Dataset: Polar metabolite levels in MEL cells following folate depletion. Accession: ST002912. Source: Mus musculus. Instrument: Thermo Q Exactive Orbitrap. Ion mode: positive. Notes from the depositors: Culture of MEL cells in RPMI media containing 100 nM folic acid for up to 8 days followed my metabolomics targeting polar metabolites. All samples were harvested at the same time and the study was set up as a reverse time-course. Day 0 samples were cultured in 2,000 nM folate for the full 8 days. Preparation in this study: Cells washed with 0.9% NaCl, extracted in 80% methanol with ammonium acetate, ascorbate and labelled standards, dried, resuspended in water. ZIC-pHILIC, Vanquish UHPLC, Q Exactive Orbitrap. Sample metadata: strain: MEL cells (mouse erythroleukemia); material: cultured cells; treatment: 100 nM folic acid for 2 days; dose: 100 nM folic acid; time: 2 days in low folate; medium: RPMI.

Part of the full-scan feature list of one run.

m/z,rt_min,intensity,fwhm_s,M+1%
213.016,8.94,3.0e5,16,-
285.110,8.98,7.9e5,16,-
135.095,8.98,6.7e5,9,-
132.024,8.98,4.4e5,11,-
396.157,8.98,4.0e5,11,-
298.063,8.98,3.1e5,7,-
297.068,8.98,2.7e5,11,-
158.081,8.98,2.0e5,14,-
478.104,9.00,9.1e4,9,-
386.168,9.02,6.7e5,9,-
133.063,9.02,6.2e5,16,-
258.144,9.02,4.2e5,21,-
166.062,9.02,3.9e5,9,-
258.157,9.02,3.3e5,6,-
154.047,9.02,2.9e5,14,-
420.331,9.02,1.6e5,10,-
494.101,9.02,1.5e5,5,-
405.208,9.03,6.3e5,20,-
343.152,9.05,6.5e5,16,-
158.165,9.05,5.9e5,34,-
302.063,9.05,5.9e5,10,-
239.139,9.05,5.7e5,30,-
320.114,9.05,5.2e5,12,-
760.583,9.05,4.2e5,23,-
147.168,9.05,3.8e5,29,-
97.028,9.05,3.4e5,16,-
230.042,9.05,3.2e5,11,-
87.063,9.05,3.1e5,9,-
469.069,9.05,2.8e5,15,-
102.128,9.05,2.4e5,36,-
364.702,9.05,1.9e5,5,-
319.118,9.05,1.8e5,6,-
423.731,9.05,1.6e5,9,-
317.192,9.05,1.4e5,5,-
230.095,9.09,6.0e5,16,-
83.060,9.09,5.5e5,14,-
172.116,9.09,3.6e5,20,-
309.129,9.09,3.1e5,10,-
91.052,9.09,2.7e5,11,-
159.149,9.09,2.1e5,25,-
